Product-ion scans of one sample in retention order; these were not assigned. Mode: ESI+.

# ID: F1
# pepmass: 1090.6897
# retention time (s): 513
"Product m/z","Abund"
"1090.6993","999"
"1086.7129","49"
"270.9796","48"
"625.4486","38"
"652.4655","37"
"723.5219","37"
"528.4565","34"
"1087.6875","33"
"751.4959","28"
"711.5366","28"
"614.5081","27"
"544.8342","26"
$$$$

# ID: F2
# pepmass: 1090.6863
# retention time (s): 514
"Product m/z","Abund"
"1090.6960","999"
"226.9480","86"
"204.0850","56"
"270.9785","39"
"200.9553","38"
"652.4896","38"
"800.5330","36"
"1086.6803","33"
"548.5526","32"
"928.6177","30"
"754.5252","29"
"1087.6888","28"
"362.9119","24"
"514.8725","24"
"711.5297","24"
"236.2409","24"
"605.3837","24"
"548.5177","23"
"546.8491","22"
"262.2608","21"
$$$$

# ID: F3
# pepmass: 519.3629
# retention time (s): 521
"Product m/z","Abund"
"519.3690","999"
"517.3838","815"
"407.2389","203"
"237.1480","119"
"134.9975","106"
"184.0720","106"
"148.0035","70"
"408.2407","64"
"295.1209","57"
"257.9654","54"
"190.9651","53"
"475.3493","52"
"179.1111","51"
"158.0483","50"
$$$$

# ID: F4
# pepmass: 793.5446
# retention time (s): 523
"Product m/z","Abund"
"666.4866","999"
"542.4869","970"
"725.5548","748"
"543.4891","356"
"184.0718","343"
"667.4822","320"
"726.5634","298"
"146.9784","191"
"668.5007","130"
"727.5492","92"
"520.5042","72"
"542.3932","53"
"666.3156","47"
"544.4882","45"
"542.3322","42"
"723.5438","36"
"185.0794","34"
"726.4376","32"
"544.4594","31"
$$$$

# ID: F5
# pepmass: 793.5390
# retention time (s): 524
"Product m/z","Abund"
"666.4817","999"
"542.4858","916"
"725.5573","659"
"543.4907","351"
"667.4878","344"
"726.5608","281"
"146.9795","264"
"184.0712","222"
"668.4877","110"
"543.4225","70"
"520.5007","64"
"727.5512","59"
"544.4904","50"
"469.3268","44"
"725.3657","38"
"725.4188","37"
$$$$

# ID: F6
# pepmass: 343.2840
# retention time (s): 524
"Product m/z","Abund"
"184.0699","999"
"264.2646","432"
"341.3598","134"
"340.3549","98"
"265.2688","80"
"98.9859","75"
"185.0745","72"
"299.0764","61"
"124.9916","60"
"236.2340","53"
"250.2449","43"
"167.9933","41"
"121.0994","40"
"237.2403","37"
$$$$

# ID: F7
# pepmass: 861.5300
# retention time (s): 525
"Product m/z","Abund"
"666.4805","999"
"725.5587","815"
"542.4893","634"
"726.5633","457"
"667.4895","398"
"543.4888","376"
"146.9780","216"
"544.5002","108"
"668.4943","97"
"727.5574","83"
"725.4311","79"
"667.3809","66"
"184.0727","64"
"542.3417","53"
"164.9944","49"
"520.4902","48"
"542.2894","43"
"666.2955","41"
"135.0002","34"
"543.3925","34"
"724.5499","33"
"226.9341","32"
$$$$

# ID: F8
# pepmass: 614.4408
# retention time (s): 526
"Product m/z","Abund"
"614.4382","999"
"502.3072","296"
"503.3095","170"
"390.1826","132"
"391.1533","101"
"134.9973","98"
"283.2709","98"
"352.7994","57"
"183.1203","56"
"391.1837","52"
"428.2395","51"
"252.0970","50"
"545.3997","50"
"611.5521","50"
$$$$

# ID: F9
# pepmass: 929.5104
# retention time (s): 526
"Product m/z","Abund"
"725.5558","999"
"726.5601","393"
"666.4781","206"
"727.5651","139"
"793.5557","61"
"667.4799","56"
"793.5162","53"
"226.9540","34"
"724.5410","33"
"146.9694","32"
"794.5596","32"
"726.4519","31"
"796.5472","30"
"542.4941","30"
$$$$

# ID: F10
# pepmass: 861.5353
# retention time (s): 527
"Product m/z","Abund"
"666.4803","999"
"725.5604","763"
"542.4891","745"
"667.4886","401"
"726.5531","332"
"543.4943","287"
"146.9810","176"
"727.5634","100"
"668.4968","66"
"666.3524","64"
"543.4199","52"
"520.5101","47"
"667.4076","47"
"544.4932","46"
"666.3085","46"
"146.9449","31"
$$$$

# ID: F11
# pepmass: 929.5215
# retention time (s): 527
"Product m/z","Abund"
"725.5563","999"
"666.4836","679"
"726.5631","470"
"542.4963","283"
"667.4852","266"
"726.4877","145"
"146.9817","114"
"727.5556","111"
"668.4875","96"
"667.4268","91"
"543.4926","62"
"104.1092","51"
"666.3661","45"
"542.3735","44"
"666.3347","37"
"543.4223","36"
"728.5460","35"
"725.3039","33"
"226.9416","33"
"543.3402","33"
"727.4993","31"
$$$$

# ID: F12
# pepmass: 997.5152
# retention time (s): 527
"Product m/z","Abund"
"725.5570","999"
"726.5680","505"
"666.4859","480"
"542.4932","341"
"667.4791","225"
"727.5529","116"
"668.4913","72"
"543.4921","70"
"725.4030","59"
"728.5433","59"
"666.3448","47"
"543.4302","46"
"725.3415","45"
"668.4496","39"
"726.4144","37"
"597.4498","37"
"146.9823","36"
"737.5663","35"
"226.9495","33"
"544.4537","32"
$$$$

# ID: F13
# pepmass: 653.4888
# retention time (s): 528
"Product m/z","Abund"
"653.4938","999"
"651.4608","108"
"371.2237","79"
"397.2283","76"
"244.9852","75"
"313.1789","57"
"343.2165","54"
"217.1941","50"
"162.0500","48"
"200.9574","46"
"248.1067","45"
"371.1824","42"
"159.1156","41"
"273.1364","40"
"313.1256","38"
"117.0482","35"
"135.0008","35"
"597.4583","34"
"399.2450","33"
"615.4112","33"
$$$$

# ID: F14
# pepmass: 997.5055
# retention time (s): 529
"Product m/z","Abund"
"725.5610","999"
"726.5591","470"
"666.4888","402"
"667.4836","221"
"542.4873","151"
"727.5784","94"
"543.4698","76"
"544.5029","73"
"668.4931","60"
"666.3759","57"
"667.4015","53"
"542.4016","44"
"726.4343","43"
"725.3894","38"
"728.5871","32"
"645.4740","31"
"793.5256","31"
$$$$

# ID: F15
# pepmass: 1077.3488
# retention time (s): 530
"Product m/z","Abund"
"725.5552","999"
"726.5651","343"
"1074.7030","204"
"666.4804","168"
"574.5422","150"
"1075.6833","138"
"727.5632","103"
"667.4601","77"
"728.5730","59"
"575.5464","57"
"1075.5977","46"
"184.0708","45"
"264.2671","45"
"1060.7451","44"
"726.4329","42"
"1074.4993","37"
"737.5708","34"
"135.0038","33"
"725.3054","33"
$$$$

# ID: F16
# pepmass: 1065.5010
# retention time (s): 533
"Product m/z","Abund"
"725.5557","999"
"726.5569","499"
"184.0731","383"
"793.5510","184"
"703.5817","135"
"703.5511","125"
"727.5789","98"
"704.5621","76"
"666.4890","73"
"667.4906","70"
"703.5005","57"
"185.0717","54"
"725.3599","53"
"794.5299","53"
"862.5301","50"
"725.4254","43"
"726.3942","41"
"728.5710","41"
"794.4747","40"
"584.5717","40"
"793.4574","38"
"725.2459","35"
$$$$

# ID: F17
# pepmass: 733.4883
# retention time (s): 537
"Product m/z","Abund"
"733.4908","999"
"184.0704","257"
"297.0966","227"
"673.4656","176"
"279.0751","166"
"730.5304","131"
"621.3473","108"
"731.5266","95"
"353.1589","89"
"251.0925","83"
"730.4847","71"
"674.4747","70"
"207.1011","66"
"561.3426","56"
"622.3646","54"
"261.0790","53"
"233.0796","51"
"226.9501","47"
"235.0985","47"
"189.0914","47"
"561.3081","46"
"158.9474","43"
$$$$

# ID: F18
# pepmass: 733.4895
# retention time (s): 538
"Product m/z","Abund"
"733.4894","999"
"279.0883","405"
"184.0704","370"
"297.0945","363"
"673.4504","274"
"730.5250","264"
"621.3658","194"
"731.5173","171"
"251.0890","147"
"233.0796","136"
"158.9646","133"
"207.1008","130"
"561.3469","128"
"200.9505","86"
"226.9503","86"
"261.0727","84"
"675.4760","82"
"674.4720","81"
"205.0896","73"
"215.0757","73"
"221.0805","71"
"239.0889","70"
$$$$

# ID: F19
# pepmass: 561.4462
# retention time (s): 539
"Product m/z","Abund"
"558.4897","999"
"559.4848","883"
"561.4421","667"
"307.2246","313"
"559.0709","84"
"161.0818","56"
"540.5062","56"
"150.1407","55"
$$$$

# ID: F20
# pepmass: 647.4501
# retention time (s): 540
"Product m/z","Abund"
"647.4518","999"
"535.3259","259"
"536.3322","103"
"644.4487","56"
"423.1962","53"
"211.0531","49"
"229.0686","47"
"213.0742","43"
"645.5025","38"
"537.3376","34"
"645.4288","32"
"165.0522","29"
"363.1817","29"
"645.4708","28"
"365.1929","27"
"591.3698","26"
"475.2907","26"
"644.5285","25"
"366.2204","24"
"587.4268","24"
"149.0624","24"
"369.3599","23"
$$$$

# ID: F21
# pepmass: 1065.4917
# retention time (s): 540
"Product m/z","Abund"
"725.5545","999"
"726.5621","789"
"184.0722","527"
"666.4791","399"
"667.4964","223"
"727.5643","211"
"558.4797","114"
"542.4647","111"
"226.9431","106"
"250.2487","96"
"667.4356","92"
"728.5729","78"
"437.1958","73"
"543.4874","73"
"644.4286","68"
"793.5205","67"
"542.5182","65"
"725.3447","62"
"562.5714","61"
"667.2981","61"
"430.9182","58"
"584.5544","58"
$$$$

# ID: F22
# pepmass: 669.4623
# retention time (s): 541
"Product m/z","Abund"
"531.3401","999"
"669.4658","342"
"226.9448","312"
"532.3265","267"
"162.9981","250"
"200.9513","247"
"667.5032","231"
"532.4553","213"
"667.4509","159"
"387.2078","127"
"531.2579","111"
"533.3350","107"
"666.4718","106"
"311.3067","99"
"270.9689","95"
"164.0017","86"
"158.9676","82"
"299.2009","74"
"533.4382","73"
"599.3141","71"
"165.0565","70"
"667.3721","70"
$$$$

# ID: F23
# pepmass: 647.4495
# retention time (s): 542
"Product m/z","Abund"
"647.4460","999"
"535.3189","276"
"213.0750","124"
"423.1950","87"
"536.3046","79"
"537.3229","74"
"578.4946","59"
"645.4732","45"
"365.1956","38"
"195.0609","33"
"592.3749","29"
"591.3733","26"
"535.2551","25"
"229.0650","24"
"589.4486","22"
"538.3422","21"
"163.0011","20"
"589.3864","19"
"645.4261","17"
"405.1878","17"
"579.4070","16"
"644.4420","16"
$$$$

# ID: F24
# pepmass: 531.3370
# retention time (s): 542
"Product m/z","Abund"
"162.9949","999"
"531.3391","334"
"158.9613","156"
"134.9995","135"
"163.9961","77"
"200.9470","73"
"226.9451","70"
"163.9711","49"
"529.4238","47"
"262.2547","46"
"134.9598","45"
"465.2020","34"
"190.9361","31"
$$$$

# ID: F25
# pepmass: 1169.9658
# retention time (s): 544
"Product m/z","Abund"
"405.3085","999"
"406.3153","335"
"423.3221","257"
"424.3305","86"
"446.3427","74"
"725.5530","61"
"423.2560","43"
"726.5498","40"
"787.6442","34"
$$$$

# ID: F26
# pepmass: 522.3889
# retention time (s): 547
"Product m/z","Abund"
"154.0454","999"
"250.2489","495"
"522.3920","158"
"264.2657","141"
"236.2366","130"
"268.2648","102"
"251.2535","76"
"238.2517","71"
"184.0771","70"
"154.0017","60"
"155.0470","59"
"254.2439","58"
"147.1142","42"
"256.2630","39"
"252.8790","35"
"135.0028","34"
"265.2594","34"
"216.9218","33"
$$$$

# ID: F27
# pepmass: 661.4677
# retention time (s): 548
"Product m/z","Abund"
"661.4647","999"
"225.0739","505"
"549.3347","202"
"601.4450","143"
"489.3123","92"
"179.0694","84"
"602.4487","62"
"207.0619","59"
"243.0856","59"
"226.0789","55"
"550.3461","53"
"658.4969","50"
"659.5071","47"
"377.1937","44"
"602.4040","32"
"197.0750","31"
"189.0515","30"
"437.1995","29"
"490.3198","28"
"489.2538","23"
"659.4620","19"
"603.4451","19"
$$$$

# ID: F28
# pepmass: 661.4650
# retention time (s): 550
"Product m/z","Abund"
"661.4652","999"
"225.0745","581"
"549.3378","186"
"601.4476","172"
"207.0642","121"
"489.3163","117"
"602.4469","100"
"658.5041","96"
"659.5087","83"
"377.1918","61"
"490.3225","55"
"179.0682","52"
"437.2154","51"
"226.0773","50"
"161.0617","49"
"550.3395","48"
"197.0795","44"
"546.3784","36"
"243.0836","34"
"189.0547","32"
"377.2549","28"
"551.3558","24"
$$$$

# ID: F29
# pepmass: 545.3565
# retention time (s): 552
"Product m/z","Abund"
"177.0104","999"
"545.3500","329"
"176.9448","65"
"178.0117","65"
"149.1222","63"
"369.3563","57"
"119.0846","49"
"135.1190","47"
$$$$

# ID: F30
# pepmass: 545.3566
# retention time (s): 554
"Product m/z","Abund"
"177.0101","999"
"545.3564","156"
"226.9452","68"
"173.1327","54"
"543.4556","54"
"193.1874","50"
"147.1204","50"
"135.0103","48"
$$$$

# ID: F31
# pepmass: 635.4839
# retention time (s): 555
"Product m/z","Abund"
"635.4885","999"
"353.2294","132"
"379.2182","73"
"355.2196","60"
"633.4956","53"
"593.4488","47"
"633.5254","46"
"354.2371","40"
"226.9517","37"
"632.4943","34"
"633.4570","30"
"381.2298","28"
"295.1860","25"
"632.4420","24"
"349.2025","21"
"158.9656","21"
"158.9471","20"
"311.1544","18"
"226.9279","18"
"380.2157","17"
"253.1180","17"
"353.1746","16"
$$$$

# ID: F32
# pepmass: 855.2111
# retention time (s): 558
"Product m/z","Abund"
"855.2073","999"
"184.0724","231"
"853.6857","34"
"725.5608","29"
"666.4702","29"
"669.4865","28"
"726.5664","19"
"542.4879","17"
"218.9248","16"
"226.9502","15"
"184.0129","15"
"381.2978","15"
"223.0668","14"
"667.4908","14"
"853.4906","14"
"167.9699","14"
"185.0681","14"
"355.0518","14"
"853.5793","13"
"185.0498","13"
"167.0564","13"
"413.3458","13"
$$$$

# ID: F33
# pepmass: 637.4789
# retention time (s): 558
"Product m/z","Abund"
"637.4765","999"
"635.4812","858"
"353.2249","191"
"381.2253","171"
"634.5013","169"
"226.9524","149"
"269.0926","113"
"158.9634","97"
"356.2362","96"
"382.2410","95"
"355.2155","94"
"635.3336","84"
"311.2968","72"
"379.2182","72"
"311.1524","70"
"635.2391","62"
"350.2344","56"
"162.0459","53"
"295.1786","46"
"111.1192","45"
"315.1795","44"
"594.4385","44"
$$$$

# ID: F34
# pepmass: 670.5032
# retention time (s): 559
"Product m/z","Abund"
"670.5044","999"
"558.3749","332"
"559.3745","120"
"446.2412","114"
"162.9082","52"
"558.2816","45"
"447.2511","45"
"428.2251","44"
"334.1085","44"
"668.4906","35"
"629.3545","33"
"301.2050","31"
"134.9996","30"
"226.9491","30"
"558.1778","26"
"329.2489","26"
"667.4611","25"
"667.4001","23"
"177.0153","23"
"383.3208","23"
"253.8863","22"
"487.2419","22"
$$$$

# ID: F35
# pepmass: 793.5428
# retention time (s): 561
"Product m/z","Abund"
"666.4806","999"
"542.4827","633"
"725.5477","497"
"184.0733","490"
"560.4984","283"
"667.4952","218"
"543.4938","210"
"726.5704","191"
"666.3074","176"
"146.9796","150"
"544.5047","116"
"184.0469","113"
"726.5164","97"
"226.9492","96"
"725.4279","84"
"502.5066","81"
"790.5883","80"
"791.5739","77"
"791.6111","74"
"543.4197","73"
"791.5401","64"
"542.3895","55"
$$$$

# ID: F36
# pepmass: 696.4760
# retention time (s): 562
"Product m/z","Abund"
"560.4973","999"
"561.4985","340"
"693.5220","197"
"694.5375","91"
"562.5082","81"
"297.0818","53"
$$$$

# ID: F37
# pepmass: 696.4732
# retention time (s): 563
"Product m/z","Abund"
"560.4954","999"
"693.5265","562"
"561.5020","423"
"694.5283","345"
"562.5098","79"
"411.2677","32"
$$$$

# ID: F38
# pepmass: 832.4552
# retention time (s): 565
"Product m/z","Abund"
"226.9499","999"
"158.9617","331"
"560.4940","245"
"184.0739","89"
"294.9367","65"
"561.5063","40"
"560.3541","32"
"830.5827","31"
"158.9267","30"
$$$$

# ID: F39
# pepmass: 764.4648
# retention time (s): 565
"Product m/z","Abund"
"158.9616","999"
"226.9477","598"
"560.5023","364"
"159.9670","100"
"561.5057","97"
"184.0706","78"
"134.9917","51"
"200.9315","48"
"218.9148","44"
"761.5882","43"
"191.0189","42"
"422.9441","39"
"560.3631","38"
"542.4880","37"
"327.2462","35"
"145.0711","34"
"137.0955","33"
"335.1106","33"
"158.9185","32"
"559.4740","32"
"560.2622","32"
"695.5069","32"
$$$$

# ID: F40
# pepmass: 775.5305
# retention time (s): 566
"Product m/z","Abund"
"775.5378","999"
"663.4136","139"
"773.5468","132"
"184.0683","105"
"226.9528","87"
"717.4554","84"
"663.3612","84"
"285.0967","70"
"664.4147","70"
"405.1923","70"
"773.6245","70"
"146.9783","64"
"200.9568","59"
"665.4176","55"
"571.3699","53"
"221.0892","47"
"593.4568","45"
"267.0817","45"
"391.2043","45"
"772.4927","44"
"285.0558","42"
"407.1878","42"
$$$$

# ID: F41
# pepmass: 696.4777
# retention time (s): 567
"Product m/z","Abund"
"560.4986","999"
"693.5237","431"
"694.5296","264"
"561.4978","262"
"411.2672","72"
"693.3817","51"
"562.4829","51"
"311.2827","48"
"226.9506","48"
"560.3875","42"
"560.3433","31"
"216.9227","31"
$$$$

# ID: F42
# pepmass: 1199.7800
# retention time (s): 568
"Product m/z","Abund"
"1199.7793","999"
"725.5680","47"
"1197.7820","18"
"731.4122","17"
"362.9354","14"
"730.2452","14"
"793.4935","13"
"1197.7205","12"
"129.0837","12"
"729.2583","12"
"226.9621","12"
"794.6086","11"
"374.2359","11"
"592.4969","11"
$$$$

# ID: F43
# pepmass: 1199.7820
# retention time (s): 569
"Product m/z","Abund"
"1199.7710","999"
"725.5499","243"
"726.5486","91"
"725.4656","52"
"362.9240","50"
"726.6048","46"
"795.6106","41"
"226.9537","36"
"243.9411","33"
"561.5182","32"
"725.4199","30"
"1183.5713","29"
$$$$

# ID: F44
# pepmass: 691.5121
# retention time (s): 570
"Product m/z","Abund"
"691.5100","999"
"689.5042","424"
"577.3757","169"
"579.3839","150"
"226.9509","134"
"184.0747","98"
"580.3935","91"
"560.4922","83"
"689.5643","77"
"466.2592","63"
"467.2654","62"
"195.1289","60"
"688.6183","59"
"465.2411","58"
"216.9234","53"
"307.1735","50"
"200.9526","47"
"291.2162","47"
"404.2538","45"
"321.1319","44"
"412.2555","41"
"135.1028","40"
$$$$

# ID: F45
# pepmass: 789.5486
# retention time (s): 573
"Product m/z","Abund"
"789.5532","999"
"297.0936","243"
"279.0863","137"
"729.5300","125"
"786.5887","124"
"542.4878","103"
"617.4067","99"
"666.4888","96"
"787.6016","96"
"725.5503","90"
"730.5305","77"
"677.4191","67"
"298.1020","55"
"233.0840","53"
"261.0754","51"
"280.0884","47"
"207.0983","44"
"184.0721","43"
"235.0969","40"
"353.1540","39"
"251.0909","37"
"297.0472","36"
$$$$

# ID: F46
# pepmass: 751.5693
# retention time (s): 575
"Product m/z","Abund"
"751.5630","999"
"469.3103","60"
"749.5444","55"
"226.9413","49"
"367.2490","46"
"184.0718","36"
"135.0003","34"
"216.9194","27"
"146.9790","26"
"383.1932","26"
"709.3767","21"
"571.4316","19"
"470.3169","18"
"710.4004","18"
"264.2568","16"
"327.2355","16"
"342.8451","15"
"452.2785","15"
"270.9705","15"
"693.5111","15"
"709.4288","15"
"158.9712","14"
$$$$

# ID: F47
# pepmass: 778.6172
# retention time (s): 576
"Product m/z","Abund"
"778.6139","999"
"184.0718","372"
"158.9600","279"
"226.9479","243"
"200.9533","111"
"573.3905","96"
"574.5253","95"
"407.2095","83"
"776.5201","77"
"336.9287","73"
"270.9783","68"
"574.4936","67"
"775.5290","67"
"244.9657","61"
"409.2257","57"
"593.4501","54"
"146.9830","52"
"205.0412","50"
"408.2128","50"
"216.9195","48"
"404.9006","45"
"575.5178","45"
$$$$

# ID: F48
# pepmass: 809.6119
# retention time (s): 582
"Product m/z","Abund"
"809.6135","999"
"135.0027","59"
"226.9493","48"
"200.9429","39"
"270.9752","34"
"420.8786","24"
"672.6451","24"
"336.9229","23"
"216.9225","23"
"542.4814","22"
"404.9194","19"
"527.3616","19"
"262.2469","18"
"807.6125","18"
"134.9817","16"
"184.0474","16"
"806.5797","16"
"805.3992","16"
"527.2035","16"
"218.9123","15"
"301.0873","15"
"672.5952","14"
$$$$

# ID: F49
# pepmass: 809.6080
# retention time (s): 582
"Product m/z","Abund"
"809.6116","999"
"200.9474","76"
"184.0688","75"
"226.9484","45"
"262.2518","39"
"527.3468","37"
"270.9738","35"
"158.9652","32"
"336.9269","29"
"673.6199","21"
"725.5521","21"
"672.6371","20"
"226.9080","20"
"146.9850","19"
"725.5102","18"
"737.5317","17"
"135.0000","16"
"335.0040","15"
"216.9191","15"
"805.6504","14"
"465.1449","14"
"307.0812","13"
$$$$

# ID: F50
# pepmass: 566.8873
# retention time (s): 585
"Product m/z","Abund"
"226.9501","999"
"197.0747","799"
"158.9635","679"
"215.1749","109"
"284.2570","89"
"96.0894","84"
"565.3781","81"
"311.2761","78"
"284.2920","76"
"184.8854","74"
"282.2509","69"
"252.2699","63"
"158.9190","62"
"198.0826","62"
"564.4797","60"
"501.4497","59"
"294.9409","57"
"227.9503","57"
"153.0048","55"
$$$$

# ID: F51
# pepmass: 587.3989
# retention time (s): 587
"Product m/z","Abund"
"219.0587","999"
"587.4026","249"
"221.0754","127"
"149.1306","116"
"219.0072","106"
"226.9468","101"
"135.0006","94"
"369.3494","84"
"220.0623","80"
"109.0986","70"
"121.1011","62"
"137.1347","58"
"585.4603","53"
"107.9627","51"
"177.0284","45"
"226.8761","41"
"107.0825","38"
"562.3119","36"
"216.9130","36"
"201.1728","35"
"520.9100","33"
"161.1343","32"
$$$$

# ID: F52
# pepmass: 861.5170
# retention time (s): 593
"Product m/z","Abund"
"226.9499","999"
"158.9625","345"
"588.5245","181"
"542.4910","98"
"589.5291","93"
"666.4860","70"
"725.5573","65"
"294.9383","52"
"146.9790","46"
"227.9507","46"
"726.5275","41"
$$$$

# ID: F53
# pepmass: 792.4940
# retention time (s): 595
"Product m/z","Abund"
"158.9616","999"
"226.9498","643"
"588.5307","446"
"589.5353","200"
"666.4782","188"
"542.4866","180"
"725.5591","85"
"543.4896","82"
"184.0771","81"
"726.5698","57"
"725.4772","55"
"590.5331","40"
"667.4913","38"
"159.9658","36"
"588.3815","34"
"146.9799","34"
"726.5193","34"
"789.5562","34"
"135.0007","32"
"667.4193","32"
"668.4825","31"
$$$$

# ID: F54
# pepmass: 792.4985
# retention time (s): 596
"Product m/z","Abund"
"158.9626","999"
"226.9507","854"
"588.5297","306"
"666.4850","289"
"542.4885","261"
"725.5565","210"
"589.5417","116"
"184.0694","80"
"666.4278","80"
"726.5469","74"
"725.5056","66"
"667.4297","59"
"543.5010","55"
"667.4701","55"
"146.9820","52"
"589.4571","47"
"543.4744","43"
"668.3572","36"
"270.9613","35"
"227.9585","35"
"520.5070","34"
$$$$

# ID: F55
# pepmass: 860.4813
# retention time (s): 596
"Product m/z","Abund"
"226.9498","999"
"158.9614","348"
"588.5311","213"
"294.9355","63"
"725.5555","61"
"666.4833","60"
"542.4918","57"
"589.5348","50"
"543.4871","31"
$$$$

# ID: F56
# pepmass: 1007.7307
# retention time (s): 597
"Product m/z","Abund"
"1007.7403","999"
"158.9663","95"
"226.9399","89"
"430.9119","82"
"666.4746","71"
"588.5256","56"
"309.2663","55"
"216.9195","51"
"598.8502","46"
"259.1755","37"
"462.9002","35"
"488.9184","35"
"367.0872","34"
"317.2010","34"
"587.4104","33"
"726.5250","32"
"1003.6799","32"
"1005.6644","32"
"362.9172","32"
"294.9375","31"
"943.6431","31"
"309.0801","30"
$$$$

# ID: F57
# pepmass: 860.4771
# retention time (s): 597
"Product m/z","Abund"
"226.9504","999"
"158.9620","442"
"588.5325","153"
"725.5712","104"
"666.4848","81"
"542.4921","79"
"294.9402","67"
"589.5293","67"
"725.5331","62"
"666.4429","46"
"160.9637","40"
"726.5248","38"
"726.5617","38"
"200.9559","35"
$$$$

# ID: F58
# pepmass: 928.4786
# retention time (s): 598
"Product m/z","Abund"
"226.9490","999"
"158.9630","312"
"725.5546","169"
"588.5204","106"
"666.4866","106"
"726.5577","98"
"294.9417","63"
"667.4924","52"
"589.5464","50"
"227.9605","44"
"589.5115","41"
"667.4357","40"
"244.9781","35"
$$$$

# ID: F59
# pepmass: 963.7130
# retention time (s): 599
"Product m/z","Abund"
"963.7091","999"
"226.9518","99"
"227.9506","40"
"362.9128","35"
"826.5449","32"
"959.6899","32"
"158.9601","30"
"542.2538","27"
"270.9688","27"
"588.5247","26"
"352.9049","26"
"146.9761","26"
"666.4834","25"
"558.8697","25"
"200.9544","23"
"420.8834","23"
"299.1789","22"
"692.8269","22"
"527.2718","21"
"643.4329","21"
"726.5396","21"
"661.4888","21"
$$$$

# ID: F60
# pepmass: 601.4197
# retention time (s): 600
"Product m/z","Abund"
"233.0738","999"
"601.4232","220"
"161.1321","79"
"234.0779","71"
"134.9996","66"
"109.1016","51"
"147.1111","45"
"201.1651","45"
"107.0840","44"
"200.9532","38"
"369.3295","37"
"119.0718","33"
"158.9590","33"
"175.1482","31"
"235.0971","31"
$$$$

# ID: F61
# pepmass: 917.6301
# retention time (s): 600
"Product m/z","Abund"
"917.6317","999"
"226.9518","655"
"216.9167","506"
"848.6793","418"
"158.9605","408"
"848.6274","406"
"542.4810","307"
"588.5335","232"
"915.6666","230"
"351.0966","212"
"849.6714","203"
"914.6749","203"
"309.2859","189"
"850.6650","189"
"333.0966","186"
"305.0922","172"
"311.1077","170"
"601.3976","170"
"858.6533","162"
"315.0030","154"
"857.5709","145"
"293.1036","144"
$$$$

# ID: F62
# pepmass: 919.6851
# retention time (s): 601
"Product m/z","Abund"
"919.6840","999"
"226.9492","130"
"917.6110","107"
"917.6492","100"
"725.5659","73"
"216.9194","70"
"158.9619","67"
"351.1133","62"
"848.6636","58"
"218.9209","48"
"311.0991","39"
"849.6728","39"
"601.4270","36"
"588.5392","34"
"850.6852","30"
"718.5373","28"
"270.9833","27"
"851.6893","27"
"579.4451","26"
"269.0771","26"
"310.9180","22"
"333.0963","22"
$$$$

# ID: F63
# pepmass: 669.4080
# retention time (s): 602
"Product m/z","Abund"
"233.0746","999"
"601.4218","733"
"602.4176","210"
"311.2881","179"
"226.9555","107"
"369.3491","100"
"135.1182","95"
"158.9612","93"
"234.0693","84"
"179.1814","77"
"602.3088","68"
"135.0005","60"
"270.9799","58"
"312.3058","58"
"226.9287","55"
"667.5587","54"
"231.0607","54"
"200.9493","53"
"329.2291","52"
"147.1013","47"
"667.3999","45"
"175.1399","42"
$$$$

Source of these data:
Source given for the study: animalia
Acquired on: maXis
Preparation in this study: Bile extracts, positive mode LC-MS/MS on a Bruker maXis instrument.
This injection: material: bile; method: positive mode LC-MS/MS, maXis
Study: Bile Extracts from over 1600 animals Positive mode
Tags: Bile Acids, Animals, Bile Salts
